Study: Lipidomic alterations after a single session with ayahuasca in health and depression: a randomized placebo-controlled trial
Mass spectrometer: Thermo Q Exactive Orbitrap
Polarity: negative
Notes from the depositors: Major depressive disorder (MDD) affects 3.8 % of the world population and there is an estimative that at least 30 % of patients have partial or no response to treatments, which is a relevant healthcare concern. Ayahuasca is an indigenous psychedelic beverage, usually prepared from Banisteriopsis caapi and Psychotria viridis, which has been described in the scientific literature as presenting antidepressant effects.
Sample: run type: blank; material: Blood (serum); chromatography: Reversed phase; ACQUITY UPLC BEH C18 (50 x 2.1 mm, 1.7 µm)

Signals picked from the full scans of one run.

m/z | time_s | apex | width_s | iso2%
260.9460 | 802 | 2.5e5 | 8 | -
125.0608 | 802 | 2.2e5 | 21 | -
396.9308 | 802 | 2.2e5 | 10 | -
819.5948 | 802 | 2.0e5 | 11 | -
383.0142 | 802 | 3.3e5 | 22 | -
336.9662 | 802 | 3.2e5 | 19 | -
385.0021 | 802 | 2.7e5 | 19 | -
314.9281 | 802 | 2.5e5 | 9 | -
412.9503 | 802 | 2.2e5 | 12 | -
352.9779 | 802 | 2.1e5 | 6 | -
506.9553 | 802 | 2.1e5 | 7 | -
359.0839 | 802 | 1.8e5 | 5 | -
454.9399 | 802 | 1.8e5 | 8 | -
516.9515 | 803 | 3.2e5 | 12 | -
542.9915 | 803 | 3.0e5 | 15 | -
129.9758 | 803 | 2.3e5 | 21 | -
434.9806 | 803 | 2.3e5 | 6 | -
255.9488 | 803 | 2.1e5 | 10 | -
131.0712 | 803 | 1.9e5 | 29 | -
366.0336 | 804 | 3.1e5 | 22 | -
285.9942 | 804 | 2.7e5 | 15 | -
738.9597 | 804 | 2.7e5 | 13 | -
433.0192 | 804 | 2.3e5 | 8 | -
569.9506 | 804 | 2.0e5 | 9 | -
704.0070 | 804 | 2.0e5 | 7 | -
159.1026 | 804 | 1.5e5 | 4 | -
139.0765 | 804 | 1.4e5 | 6 | -
509.0049 | 804 | 3.4e5 | 9 | -
401.9995 | 804 | 3.2e5 | 17 | -
188.9717 | 804 | 2.5e5 | 9 | -
256.9459 | 804 | 2.4e5 | 6 | -
189.0073 | 804 | 2.4e5 | 17 | -
228.2049 | 804 | 2.0e5 | 6 | -
275.9646 | 804 | 1.5e5 | 5 | -
580.9696 | 805 | 2.9e5 | 12 | -
301.0021 | 805 | 2.6e5 | 21 | -
425.0402 | 805 | 2.4e5 | 12 | -
362.0156 | 805 | 2.1e5 | 16 | -
340.2034 | 805 | 1.8e5 | 9 | -
732.9440 | 806 | 3.3e5 | 9 | -
510.9674 | 806 | 3.1e5 | 6 | -
764.9755 | 806 | 2.0e5 | 7 | -
141.0625 | 806 | 1.7e5 | 5 | -
144.1110 | 806 | 1.7e5 | 5 | -
301.1656 | 806 | 1.5e5 | 19 | -
194.9279 | 806 | 1.2e5 | 9 | -
610.9950 | 807 | 3.1e5 | 12 | -
510.9179 | 807 | 3.1e5 | 5 | -
575.9535 | 807 | 2.9e5 | 15 | -
351.0160 | 807 | 2.5e5 | 13 | -
634.9734 | 807 | 1.6e5 | 4 | -
367.0289 | 807 | 2.8e5 | 17 | -
234.9756 | 807 | 2.8e5 | 14 | -
763.0126 | 807 | 2.6e5 | 9 | -
276.9312 | 807 | 2.3e5 | 10 | -
352.9179 | 807 | 1.9e5 | 9 | -
636.9745 | 808 | 3.2e5 | 8 | -
814.9438 | 808 | 3.0e5 | 9 | -
832.9124 | 808 | 2.8e5 | 4 | -
346.0009 | 808 | 2.7e5 | 6 | -
361.9897 | 808 | 2.5e5 | 19 | -
773.9768 | 808 | 2.4e5 | 16 | -
508.9366 | 808 | 2.4e5 | 10 | -
415.2336 | 809 | 3.0e5 | 10 | -
525.0189 | 809 | 2.9e5 | 5 | -
601.0051 | 809 | 2.8e5 | 10 | -
830.9219 | 809 | 2.7e5 | 9 | -
421.0509 | 809 | 2.6e5 | 13 | -
475.2552 | 809 | 2.4e5 | 5 | -
912.9215 | 809 | 2.3e5 | 4 | -
365.1371 | 809 | 2.3e5 | 6 | -
163.0400 | 809 | 2.2e5 | 12 | -
217.0757 | 809 | 2.2e5 | 13 | -
157.0355 | 809 | 2.1e5 | 19 | -
536.2712 | 809 | 2.1e5 | 11 | -
353.1371 | 809 | 2.0e5 | 12 | -
382.9816 | 809 | 1.8e5 | 14 | -
779.5896 | 809 | 1.8e5 | 4 | -
820.9616 | 809 | 1.8e5 | 4 | -
848.9586 | 809 | 1.6e5 | 9 | -
219.9991 | 810 | 2.6e5 | 28 | -
583.0291 | 810 | 2.4e5 | 9 | -
139.0070 | 810 | 2.4e5 | 5 | -
450.1983 | 810 | 1.7e5 | 13 | -
243.1601 | 810 | 1.6e5 | 14 | -
618.9772 | 810 | 3.5e5 | 15 | -
670.5740 | 810 | 2.6e5 | 10 | -
539.3450 | 810 | 2.5e5 | 5 | -
860.9929 | 810 | 2.1e5 | 14 | -
433.2441 | 810 | 1.8e5 | 12 | -
584.9908 | 810 | 1.8e5 | 8 | -
127.9965 | 810 | 1.7e5 | 7 | -
700.9801 | 810 | 1.6e5 | 9 | -
423.1794 | 810 | 1.5e5 | 11 | -
502.9885 | 811 | 2.6e5 | 8 | -
188.0104 | 811 | 2.3e5 | 14 | -
285.2075 | 811 | 1.1e5 | 4 | -
159.1026 | 812 | 2.2e5 | 21 | -
379.9887 | 812 | 1.9e5 | 13 | -
255.1237 | 812 | 1.7e5 | 13 | -
